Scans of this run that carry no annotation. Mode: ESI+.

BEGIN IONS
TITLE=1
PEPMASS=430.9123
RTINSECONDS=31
265.0773 100
120.0785 35
149.0324 25
266.0853 25
166.0825 24
201.0659 23
183.1203 20
180.0716 19
189.1246 19
136.0405 18
130.0838 18
147.0737 18
185.0495 17
155.0791 16
END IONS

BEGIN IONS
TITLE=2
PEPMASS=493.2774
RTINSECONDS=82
493.2793 100
155.1205 33
112.1131 32
464.2550 24
265.0844 24
129.1393 22
171.1479 19
212.1715 18
84.0834 18
476.2548 17
251.0686 17
229.2006 16
138.1065 15
408.0502 14
END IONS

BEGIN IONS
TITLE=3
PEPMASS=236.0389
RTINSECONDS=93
162.0550 100
144.0444 33
220.0261 20
116.0509 19
134.0590 19
184.0068 14
202.0184 14
174.0206 12
206.0118 12
224.0220 11
163.0574 11
192.0335 11
199.9999 10
218.0103 9
END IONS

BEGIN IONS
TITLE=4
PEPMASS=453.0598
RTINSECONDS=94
282.0274 100
264.0156 83
246.0075 60
202.0164 33
162.0564 23
238.0388 18
453.0581 13
224.0223 11
283.0291 11
300.0377 10
206.0123 10
265.0211 10
256.0461 10
230.0416 9
END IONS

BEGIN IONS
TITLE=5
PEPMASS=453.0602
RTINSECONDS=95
282.0267 100
264.0169 64
246.0080 64
162.0535 26
453.0576 20
202.0169 18
256.0486 17
220.0272 15
230.0436 15
300.0403 13
283.0286 11
224.0246 11
245.1876 11
247.0085 11
END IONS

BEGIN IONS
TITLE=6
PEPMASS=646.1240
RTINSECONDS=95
439.0710 100
411.0748 60
437.0806 44
457.0810 30
393.0642 29
440.0728 29
162.0542 19
230.0413 14
412.0794 14
438.0842 11
190.0491 9
208.0607 9
475.0893 9
458.0797 8
END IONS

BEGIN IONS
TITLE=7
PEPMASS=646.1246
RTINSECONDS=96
439.0710 100
411.0752 52
437.0812 32
440.0733 25
393.0655 22
457.0796 20
438.0835 18
230.0428 14
162.0550 13
412.0780 10
208.0588 8
394.0699 6
475.0910 5
458.0853 5
END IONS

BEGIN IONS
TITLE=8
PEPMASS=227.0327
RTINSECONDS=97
162.0540 100
144.0438 32
116.0492 26
174.0220 21
202.0165 21
206.0117 19
184.0056 18
220.0267 16
218.0128 15
224.0223 14
172.0063 12
200.0013 12
163.0575 9
134.0595 8
END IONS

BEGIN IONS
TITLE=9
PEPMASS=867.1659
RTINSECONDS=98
453.0601 100
471.0703 23
454.0628 21
282.0276 8
264.0171 5
472.0719 5
455.0638 5
END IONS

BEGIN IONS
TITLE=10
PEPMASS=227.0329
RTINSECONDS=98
162.0548 100
144.0439 29
116.0499 27
202.0164 24
220.0270 21
206.0111 20
184.0051 18
163.0579 17
224.0226 15
134.0592 15
210.0431 13
200.0019 12
190.0159 12
172.0073 11
END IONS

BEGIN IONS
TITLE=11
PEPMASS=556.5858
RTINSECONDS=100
273.0205 100
162.0549 99
264.0182 73
190.0475 66
282.0257 51
359.0381 35
246.0046 28
527.0283 25
208.0607 25
509.0133 24
230.0400 24
220.0274 22
352.1901 21
256.0493 20
END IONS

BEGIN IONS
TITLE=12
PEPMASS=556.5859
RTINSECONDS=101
162.0534 100
273.0219 73
264.0183 31
509.0197 29
282.0284 26
274.0205 21
349.0146 21
453.0602 19
250.0223 18
367.9989 17
491.0271 16
215.1406 15
163.0527 15
472.0284 14
END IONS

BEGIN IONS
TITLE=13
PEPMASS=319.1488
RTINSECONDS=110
277.1279 100
259.1175 61
231.0763 46
151.1207 37
284.1132 29
302.1236 27
233.1365 22
163.0584 14
259.1427 14
151.0616 14
260.1175 14
278.1322 13
150.0539 13
162.0499 13
END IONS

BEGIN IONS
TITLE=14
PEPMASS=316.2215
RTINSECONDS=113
277.1298 100
302.1244 35
150.0562 30
173.1266 24
284.1126 19
126.0689 14
259.1161 12
259.8969 12
234.0319 12
187.0837 11
296.9195 11
134.0590 11
252.0422 10
237.1167 10
END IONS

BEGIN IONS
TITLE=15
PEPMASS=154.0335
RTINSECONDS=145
128.0484 100
146.0595 44
117.0575 13
145.0523 12
90.0465 11
132.0443 8
100.9542 7
91.0548 7
118.0708 7
142.9880 6
115.0447 6
131.0524 6
131.1071 6
101.0363 6
END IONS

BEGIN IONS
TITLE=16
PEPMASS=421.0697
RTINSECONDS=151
266.0327 100
248.0219 85
230.0132 68
186.0219 28
146.0590 21
204.0314 18
238.0385 16
421.0697 16
222.0434 15
202.0148 15
220.0282 14
257.0269 13
231.0142 11
267.0337 11
END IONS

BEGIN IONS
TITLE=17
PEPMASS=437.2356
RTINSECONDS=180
437.2340 100
120.0815 13
239.0877 7
374.2004 6
251.0949 6
287.1173 6
305.1319 5
116.0691 5
110.0713 5
256.1259 5
212.1330 5
263.1171 5
129.1049 5
135.1202 5
END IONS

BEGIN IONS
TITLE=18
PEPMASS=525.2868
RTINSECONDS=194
525.2856 100
129.1017 5
222.0948 5
120.0811 5
183.1450 4
213.1191 4
206.0848 4
197.1300 4
213.1550 4
116.0690 4
177.0591 3
229.1151 3
340.0833 3
152.0526 3
END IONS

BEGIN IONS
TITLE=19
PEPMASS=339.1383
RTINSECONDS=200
172.0281 100
120.0790 68
116.0688 66
254.1082 59
190.0396 47
253.0855 36
154.0163 32
245.1024 31
145.0293 31
184.0220 30
228.1006 30
164.0715 30
251.0975 28
143.1150 27
END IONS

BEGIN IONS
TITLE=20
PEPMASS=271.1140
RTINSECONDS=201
162.0550 100
103.0584 17
171.0144 12
107.0464 11
144.0437 10
137.0246 9
130.0633 9
179.0328 8
134.0461 8
146.0605 7
144.0854 7
95.0861 7
210.8799 7
162.0111 7
END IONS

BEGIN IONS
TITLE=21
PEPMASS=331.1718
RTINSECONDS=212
259.1508 100
331.1722 60
260.1533 12
228.0442 6
273.1646 5
187.0679 5
181.0972 4
205.0642 4
159.1117 4
137.0572 4
219.0818 4
310.1512 4
145.1322 4
194.0694 4
END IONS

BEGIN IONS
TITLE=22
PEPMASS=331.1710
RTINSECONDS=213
259.1499 100
331.1719 77
295.0589 13
107.0483 11
260.1550 9
273.1646 8
263.1091 8
158.0153 7
227.0534 7
224.0471 7
181.1012 6
169.0995 6
297.1828 6
311.0743 6
END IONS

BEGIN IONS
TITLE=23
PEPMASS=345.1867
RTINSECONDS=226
273.1657 100
345.1858 54
274.1693 10
120.0797 5
207.0974 4
156.1011 4
172.0285 3
116.0707 3
END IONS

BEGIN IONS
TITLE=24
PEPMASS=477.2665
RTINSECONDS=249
477.2654 100
405.2446 83
406.2462 22
351.1820 8
369.1928 6
475.2802 5
407.2481 5
370.1987 5
333.1716 4
271.1216 4
272.0310 4
211.0614 3
149.0622 3
388.2023 3
END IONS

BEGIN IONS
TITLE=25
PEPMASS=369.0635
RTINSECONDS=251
369.0648 100
367.2077 47
333.0596 36
223.0276 30
157.1015 30
119.0447 27
341.0675 25
193.0570 25
238.1770 25
315.0619 25
327.0507 25
241.0457 25
105.0690 24
209.1302 24
END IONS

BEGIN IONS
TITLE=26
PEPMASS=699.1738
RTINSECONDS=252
369.0630 100
387.0737 73
177.0514 26
120.0793 25
159.1142 24
130.0597 22
371.0727 22
163.0450 22
328.1949 20
388.0781 19
129.1010 19
291.1128 19
206.0748 19
370.0660 19
END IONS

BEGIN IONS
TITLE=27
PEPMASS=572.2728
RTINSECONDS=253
572.2721 100
177.0531 8
137.0598 7
213.1239 7
227.1075 7
401.1118 7
569.3163 7
570.3841 6
188.0708 5
267.1681 5
337.1008 5
180.1079 5
263.1348 5
195.1109 5
END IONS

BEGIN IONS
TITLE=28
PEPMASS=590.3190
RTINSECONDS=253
344.1720 100
343.1644 84
468.2463 26
345.1751 16
469.2541 16
206.1167 10
277.1921 6
120.0792 6
467.2359 5
470.2628 5
442.2714 4
424.2569 3
END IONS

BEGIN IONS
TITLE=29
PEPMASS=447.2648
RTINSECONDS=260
375.2339 100
376.2376 24
445.2519 12
287.1560 10
253.1964 9
107.0865 7
225.1233 7
145.0999 7
130.0870 6
253.1583 5
119.0860 5
351.1786 5
91.0548 5
225.1619 5
END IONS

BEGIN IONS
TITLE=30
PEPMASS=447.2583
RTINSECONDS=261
375.2342 100
447.2563 75
376.2370 25
445.2512 6
159.1171 4
145.0246 4
377.2369 4
279.2292 4
287.1574 3
351.1813 3
END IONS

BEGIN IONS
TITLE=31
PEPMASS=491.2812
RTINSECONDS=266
491.2815 100
419.2607 85
420.2643 15
421.2662 4
351.1840 4
130.0856 4
369.1937 3
489.3147 3
211.1466 3
END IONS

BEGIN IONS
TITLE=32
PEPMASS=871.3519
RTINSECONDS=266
871.3513 100
671.2620 9
162.0592 8
196.0740 8
868.5051 7
247.0888 7
273.1046 7
465.1984 7
177.0512 6
869.3416 6
564.8121 6
413.1983 6
869.4099 6
349.3007 6
END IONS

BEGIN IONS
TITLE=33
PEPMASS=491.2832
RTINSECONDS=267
491.2820 100
419.2602 85
420.2649 20
433.2793 6
367.1225 5
407.2548 5
287.1661 5
368.1336 5
421.2707 4
447.2639 4
351.1831 4
227.1423 3
131.0859 3
161.0586 3
END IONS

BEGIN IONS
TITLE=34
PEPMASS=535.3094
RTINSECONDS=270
535.3074 100
463.2865 62
464.2906 15
465.2870 7
533.3807 6
533.3374 5
405.2458 4
429.2308 3
142.9376 3
159.1174 3
133.0980 3
120.0796 3
250.1556 3
502.2588 3
END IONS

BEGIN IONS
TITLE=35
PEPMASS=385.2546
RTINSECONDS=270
385.2550 100
383.2444 13
351.0833 12
337.0710 10
159.0848 8
365.1861 8
216.1959 8
371.2528 8
311.1989 7
171.1181 7
242.0819 7
109.1018 7
159.1176 7
130.0617 7
END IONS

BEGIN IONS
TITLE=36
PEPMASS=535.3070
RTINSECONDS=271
535.3082 100
463.2865 42
464.2908 11
142.9369 8
477.3053 5
533.3624 4
177.0512 3
412.2526 3
137.0967 3
465.2932 3
411.2510 3
255.1755 2
205.0573 2
519.3214 2
END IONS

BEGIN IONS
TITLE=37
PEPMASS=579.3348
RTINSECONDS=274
579.3357 100
507.3140 50
508.3141 17
577.3397 6
167.0676 5
559.3011 4
85.0674 4
181.0485 4
211.1475 4
220.0951 4
223.1216 4
509.3278 4
576.3443 3
305.1309 3
END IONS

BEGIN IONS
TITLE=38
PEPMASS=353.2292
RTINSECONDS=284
353.2285 100
213.1641 23
145.0977 16
147.0443 15
351.2105 15
105.0709 14
133.0999 13
173.1333 13
172.1240 12
213.0707 12
159.1154 12
227.1784 12
147.1145 11
142.0753 11
END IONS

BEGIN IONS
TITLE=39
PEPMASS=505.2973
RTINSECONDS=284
505.2979 100
433.2756 80
434.2800 21
435.2827 6
355.2607 6
503.3227 6
375.2353 4
447.2902 4
429.2359 3
199.1479 3
107.0847 3
183.1174 3
131.0847 3
282.1102 3
END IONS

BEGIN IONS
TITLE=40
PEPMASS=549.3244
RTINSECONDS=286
549.3237 100
477.3022 53
478.3050 12
547.3571 7
137.0571 4
135.0814 4
177.0520 4
116.0699 3
355.2585 3
547.2741 3
184.0704 3
419.2594 3
181.0874 2
313.2053 2
END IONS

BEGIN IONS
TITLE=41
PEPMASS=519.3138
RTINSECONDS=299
519.3139 100
447.2927 80
448.2948 20
449.2977 4
215.1169 3
END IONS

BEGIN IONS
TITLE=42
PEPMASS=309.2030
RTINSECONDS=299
309.2020 100
215.1209 66
119.0860 33
135.1137 29
217.1139 29
107.0867 27
147.1195 27
235.1222 26
161.1304 23
132.0510 20
138.0667 20
139.0565 20
194.1017 19
185.0514 19
END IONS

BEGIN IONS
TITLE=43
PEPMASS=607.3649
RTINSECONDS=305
607.3656 100
535.3453 29
536.3494 9
537.3518 5
413.2616 5
465.2468 3
605.3575 3
121.0639 3
178.0923 2
443.2508 2
199.0582 2
85.0362 2
504.9997 2
290.1605 2
END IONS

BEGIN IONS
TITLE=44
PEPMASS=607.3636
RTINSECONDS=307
607.3638 100
535.3422 20
567.2297 5
549.3630 5
289.1498 5
487.2715 4
488.2730 4
413.2647 4
469.2638 4
536.3426 4
161.1291 4
198.0945 3
147.0424 3
150.0867 3
END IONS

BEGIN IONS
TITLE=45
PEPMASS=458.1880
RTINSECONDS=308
335.1874 100
353.1990 63
317.1769 50
336.1930 23
354.2029 15
121.1025 14
318.1811 13
163.1060 12
159.1138 11
241.1850 11
419.2086 11
369.2493 11
177.0432 11
191.1050 10
END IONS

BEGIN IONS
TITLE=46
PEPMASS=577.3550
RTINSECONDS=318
577.3553 100
505.3342 55
506.3376 15
289.1900 8
317.1849 3
176.1076 3
116.0708 3
142.9383 2
290.1924 2
188.1407 2
507.3395 2
263.1383 2
169.1318 2
120.0788 2
END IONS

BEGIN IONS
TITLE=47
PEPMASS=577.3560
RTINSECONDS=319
577.3558 100
505.3340 47
506.3368 14
507.3386 2
END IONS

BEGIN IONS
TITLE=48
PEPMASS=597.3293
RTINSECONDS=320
238.0856 100
210.0899 76
239.0886 39
323.1761 33
146.0584 19
256.0955 17
351.1667 15
554.2550 14
105.0721 14
228.1011 13
131.0694 12
211.0922 12
295.1777 12
181.1037 12
END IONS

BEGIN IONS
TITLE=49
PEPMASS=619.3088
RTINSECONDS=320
540.0047 100
477.9888 53
558.0171 36
475.9966 35
549.3599 30
619.3063 23
393.9701 22
413.9749 16
455.9872 15
415.9700 14
331.9567 12
351.9581 12
541.0081 11
289.9445 10
END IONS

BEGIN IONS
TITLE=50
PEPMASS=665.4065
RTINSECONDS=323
665.4075 100
593.3887 20
594.3906 7
569.2424 6
471.2725 4
489.2934 3
249.1964 3
233.1540 3
463.8451 3
587.2565 2
440.5038 2
570.2527 2
541.2236 2
479.2038 2
END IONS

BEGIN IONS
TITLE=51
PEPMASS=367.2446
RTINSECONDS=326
367.2426 100
334.3071 16
365.2637 13
365.2238 11
229.0529 11
163.9984 11
95.0870 10
332.2928 9
167.0419 7
172.0323 7
202.1216 7
215.0312 7
170.1575 7
275.1980 7
END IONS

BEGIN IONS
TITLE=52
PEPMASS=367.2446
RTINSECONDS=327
367.2427 100
365.2599 20
145.0994 14
365.2300 11
167.0214 8
193.1206 8
352.2383 8
177.0863 8
302.0889 8
187.1124 8
264.0901 7
81.0726 7
120.0555 7
153.0938 7
END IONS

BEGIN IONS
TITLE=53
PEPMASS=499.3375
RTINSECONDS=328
499.3375 100
119.0872 11
322.1975 11
497.3124 11
109.1019 9
431.2591 9
293.2231 8
209.1125 8
453.2620 8
351.2509 8
496.3058 8
128.9851 8
207.1006 8
351.2785 7
END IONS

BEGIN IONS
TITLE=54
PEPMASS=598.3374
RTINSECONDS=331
162.0553 100
190.0502 46
208.0596 46
146.0589 15
163.0574 10
355.2635 9
209.0630 8
191.0513 8
357.2795 5
356.2591 5
180.0993 5
213.1653 5
134.0594 4
337.2559 4
END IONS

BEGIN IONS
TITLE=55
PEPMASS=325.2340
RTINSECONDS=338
325.2320 100
119.0832 28
237.9993 28
153.0654 27
194.1030 25
158.9311 25
160.0546 25
174.0885 24
232.1298 23
191.0571 21
133.0976 19
117.0716 17
291.1636 16
106.0790 16
END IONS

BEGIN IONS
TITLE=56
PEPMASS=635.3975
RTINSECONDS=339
635.3978 100
563.3762 29
564.3775 9
565.3810 2
END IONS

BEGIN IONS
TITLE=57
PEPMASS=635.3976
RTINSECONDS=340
635.3972 100
563.3761 25
564.3806 7
565.3839 2
443.2595 1
505.3378 1
END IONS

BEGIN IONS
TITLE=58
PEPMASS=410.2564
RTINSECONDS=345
213.1633 100
309.2566 98
145.1019 92
163.1466 79
355.2611 77
187.1422 72
395.3633 72
189.1601 70
213.0795 66
131.0842 65
95.0851 65
319.2451 64
253.1908 64
227.1393 63
END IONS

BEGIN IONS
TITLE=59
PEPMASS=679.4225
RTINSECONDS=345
679.4208 100
367.2411 6
365.2290 5
149.0961 5
362.2647 4
341.1596 4
335.2160 4
621.4177 4
413.2716 4
160.0936 3
209.1138 3
633.2905 3
397.3228 3
524.0098 3
END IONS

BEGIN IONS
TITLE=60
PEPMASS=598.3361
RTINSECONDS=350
162.0551 100
208.0601 76
190.0495 62
355.2624 46
356.2667 13
209.0638 10
163.0580 9
146.0612 8
245.1520 6
191.0527 6
337.2539 4
209.1326 3
END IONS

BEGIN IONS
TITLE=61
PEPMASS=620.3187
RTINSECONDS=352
230.0417 100
620.3192 54
540.0054 40
477.9886 23
413.2646 22
558.0154 17
231.0454 13
455.9850 12
475.9924 11
393.9715 11
413.9771 8
351.9592 7
415.9731 7
289.9409 7
END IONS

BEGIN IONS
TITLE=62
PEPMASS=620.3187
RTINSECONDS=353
230.0418 100
620.3179 56
540.0049 27
413.2650 26
231.0449 12
477.9875 10
414.2684 8
558.0168 6
475.9939 6
393.9705 5
455.9853 4
413.9747 4
331.9520 4
541.0077 4
END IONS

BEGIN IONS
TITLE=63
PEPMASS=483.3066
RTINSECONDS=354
483.3051 100
333.2374 15
335.1840 13
435.2479 12
319.1846 10
149.0956 9
246.0033 9
481.2870 9
264.0189 9
381.1996 9
353.1960 8
158.0967 8
162.0533 8
271.2056 8
END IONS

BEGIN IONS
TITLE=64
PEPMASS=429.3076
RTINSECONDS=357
429.3060 100
145.1019 30
147.1167 24
215.1804 24
415.3214 22
171.1184 19
151.0759 18
161.1331 17
225.1626 17
159.0792 17
413.3074 16
411.3102 15
245.1509 15
175.1163 15
END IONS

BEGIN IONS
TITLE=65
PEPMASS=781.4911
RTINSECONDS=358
781.4900 100
357.2839 6
445.2997 4
437.1930 3
355.2581 3
709.4858 3
710.4636 3
438.1993 3
499.3175 3
362.0663 3
390.0693 3
85.0656 2
360.2454 2
373.2729 2
END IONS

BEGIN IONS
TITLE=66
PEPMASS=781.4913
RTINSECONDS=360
781.4909 100
357.2762 61
371.2611 10
247.1657 10
309.2616 6
355.2637 6
437.1905 6
415.2739 6
437.2553 6
243.2085 5
339.2695 5
275.1947 4
220.1335 4
372.2634 4
END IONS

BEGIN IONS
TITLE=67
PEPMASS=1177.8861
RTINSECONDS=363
357.2813 100
358.2829 56
375.2897 32
785.5944 22
339.2678 12
786.5966 11
376.2923 8
359.2845 6
393.2994 3
767.5811 3
340.2709 3
END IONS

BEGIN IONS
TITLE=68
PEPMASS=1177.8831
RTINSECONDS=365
357.2782 100
358.2809 26
375.2879 17
785.5891 10
339.2654 7
786.5936 5
376.2918 5
359.2840 4
END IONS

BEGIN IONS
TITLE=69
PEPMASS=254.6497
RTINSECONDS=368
225.1304 100
105.0682 87
95.0866 76
239.0923 71
198.1118 67
121.1014 67
217.0749 66
91.0535 63
133.0993 62
107.0850 62
177.0836 59
93.0703 55
199.0637 55
224.1206 54
END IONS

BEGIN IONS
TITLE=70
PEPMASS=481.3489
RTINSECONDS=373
481.3461 100
437.2636 36
435.2451 18
306.2762 11
438.2612 10
149.0944 10
135.1184 8
449.2527 7
247.1669 7
161.1346 6
479.2761 6
121.0997 6
465.3062 6
184.0698 6
END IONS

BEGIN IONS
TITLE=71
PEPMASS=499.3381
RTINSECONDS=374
499.3386 100
497.3117 12
497.8012 10
461.2865 5
461.7927 3
479.3029 3
482.3310 2
230.1163 2
462.2787 2
496.3030 2
481.3232 2
393.2796 2
397.2516 2
433.2830 2
END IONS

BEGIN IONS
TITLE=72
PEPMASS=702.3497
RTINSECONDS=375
702.3589 100
540.3130 11
539.3182 11
358.2830 10
464.1728 10
355.2616 9
415.2752 8
672.3309 8
700.4844 8
295.2228 7
643.9992 7
498.1591 7
277.2102 7
133.1035 7
END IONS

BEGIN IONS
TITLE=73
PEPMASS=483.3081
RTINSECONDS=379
483.3052 100
437.2604 39
481.3333 27
333.2387 19
108.0559 12
330.2007 11
438.2682 10
367.1759 10
184.0738 10
203.0441 9
465.2892 9
460.2003 9
248.0335 9
349.1856 9
END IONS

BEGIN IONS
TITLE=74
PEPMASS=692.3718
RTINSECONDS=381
692.3706 100
690.3575 14
606.4023 10
354.2000 9
274.1636 9
550.1027 9
209.0996 8
520.3081 8
288.9227 8
599.9598 8
99.0953 7
156.9352 7
350.2377 7
354.3085 7
END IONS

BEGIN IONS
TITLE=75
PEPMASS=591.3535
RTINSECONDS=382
222.1264 100
335.2112 90
363.2058 48
188.1448 36
336.2120 32
503.8168 26
364.2121 17
503.3157 15
116.0701 15
335.2774 13
223.1288 11
216.1375 11
229.1535 10
418.3871 10
END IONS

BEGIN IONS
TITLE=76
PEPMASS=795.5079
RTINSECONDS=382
795.5063 100
437.1889 14
103.0564 12
116.0747 11
372.1715 11
157.0996 10
184.0765 9
357.2783 9
464.6590 9
580.4152 9
183.1203 9
547.6434 9
618.4625 9
416.4254 8
END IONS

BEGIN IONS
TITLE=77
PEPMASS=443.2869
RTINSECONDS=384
443.2881 100
235.1031 25
425.2768 22
147.1188 15
441.2569 14
431.2568 14
373.2307 14
153.0979 13
137.0595 12
140.0053 12
119.0904 11
293.1823 11
441.4264 11
118.0362 11
END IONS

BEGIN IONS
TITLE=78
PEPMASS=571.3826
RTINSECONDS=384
315.2399 100
202.1587 75
250.1759 54
168.1736 49
316.2452 48
148.0024 32
359.8719 32
534.8386 24
422.2303 22
203.1621 20
167.0651 20
229.1475 20
95.0529 20
335.2729 18
END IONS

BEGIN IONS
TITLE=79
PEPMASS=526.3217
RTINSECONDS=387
526.3211 100
490.3128 76
490.8165 35
131.0715 17
159.1187 12
491.8190 10
511.2963 10
197.1166 10
331.1824 9
489.2574 9
503.2549 9
132.0420 9
212.9520 8
507.2567 8
END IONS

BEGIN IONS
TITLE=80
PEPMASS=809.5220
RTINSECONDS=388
809.5216 100
737.4982 6
738.5118 3
497.2477 2
601.6406 1
572.3170 1
219.1347 1
159.1117 1
570.7476 1
571.7596 1
739.5131 1
680.2843 1
639.2029 1
706.3246 1
END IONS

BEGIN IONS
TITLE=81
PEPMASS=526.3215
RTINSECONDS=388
526.3198 100
490.3089 47
490.8144 34
491.3133 23
405.1718 9
241.0698 9
198.9742 9
443.2656 8
124.9421 8
247.9708 8
195.1232 8
333.1425 8
137.0525 8
131.0681 8
END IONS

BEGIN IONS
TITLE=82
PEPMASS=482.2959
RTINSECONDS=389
482.2928 100
308.2939 75
446.2801 34
309.2946 23
446.7758 18
261.1016 15
447.2873 15
385.2173 14
349.2338 14
386.2310 13
236.0333 12
411.2085 11
465.2947 11
405.8564 11
END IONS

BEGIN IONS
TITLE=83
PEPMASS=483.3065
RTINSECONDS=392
483.3073 100
481.3265 21
308.2932 14
313.2098 9
165.0914 9
465.2098 9
388.8572 9
309.3008 8
334.2440 8
446.2856 8
336.7388 8
333.2410 7
353.2042 7
303.1750 7
END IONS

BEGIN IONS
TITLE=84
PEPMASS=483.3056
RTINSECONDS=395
481.3259 100
483.3113 39
191.1031 15
313.2122 15
341.2049 12
313.2434 10
397.2759 10
463.2916 9
149.0920 9
308.2950 8
285.1034 8
409.1592 8
398.2762 7
263.9897 7
END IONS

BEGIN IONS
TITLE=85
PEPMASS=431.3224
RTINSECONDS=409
431.3228 100
153.0988 12
159.1182 10
135.1173 8
135.0815 8
121.0990 7
429.2971 7
337.2023 7
161.1318 7
173.0273 6
403.0101 6
344.0891 6
345.2849 6
232.1364 6
END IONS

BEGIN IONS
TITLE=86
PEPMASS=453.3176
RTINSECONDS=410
453.3165 100
337.2068 14
355.2162 8
115.0360 6
173.0927 6
145.0988 6
282.9191 6
375.9626 6
229.1283 5
289.1660 5
361.2701 5
337.8962 5
360.8835 5
421.3201 5
END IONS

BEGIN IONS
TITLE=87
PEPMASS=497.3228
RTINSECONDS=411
497.3238 100
495.3111 14
495.3414 7
158.9639 6
494.2690 6
304.1935 6
428.2823 6
433.2574 5
412.0759 5
155.0061 4
334.2118 4
86.0993 4
213.8843 4
366.1291 4
END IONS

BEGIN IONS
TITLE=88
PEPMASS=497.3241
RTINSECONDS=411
497.3238 100
495.3040 11
427.2838 9
318.8664 8
176.1109 8
132.9871 7
460.2771 7
133.1087 7
337.2168 7
123.0450 7
83.0879 7
141.0281 7
221.0459 7
159.0892 6
END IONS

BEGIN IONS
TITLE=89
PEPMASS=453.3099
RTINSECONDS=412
355.2144 100
329.8793 83
323.2655 65
317.2449 60
223.1257 57
149.1288 57
165.9826 57
242.1577 57
317.1860 55
190.9142 55
175.1493 54
397.2762 54
249.1808 53
120.0796 52
END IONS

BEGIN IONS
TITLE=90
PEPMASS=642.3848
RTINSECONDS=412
554.3686 100
554.8729 78
555.3730 34
343.2271 14
642.3829 10
99.0795 9
555.8712 9
554.9659 9
554.2482 9
131.0684 7
141.0257 7
346.1277 7
305.0748 6
349.2310 6
END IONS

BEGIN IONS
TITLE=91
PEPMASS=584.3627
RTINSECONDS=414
584.3611 100
548.3558 31
548.8524 24
549.3643 10
214.0435 7
201.0970 7
259.1446 5
355.2619 5
317.2078 5
500.2535 5
469.2698 5
287.1176 5
395.0322 5
148.9918 4
END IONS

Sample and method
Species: Mus musculus
MS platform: maXis
Treatment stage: Pre-treatment
Method: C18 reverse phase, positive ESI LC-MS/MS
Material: feces
Treatment: 6SL in drinking water
Time: d0 pre treatment
Tags: Metabolomics
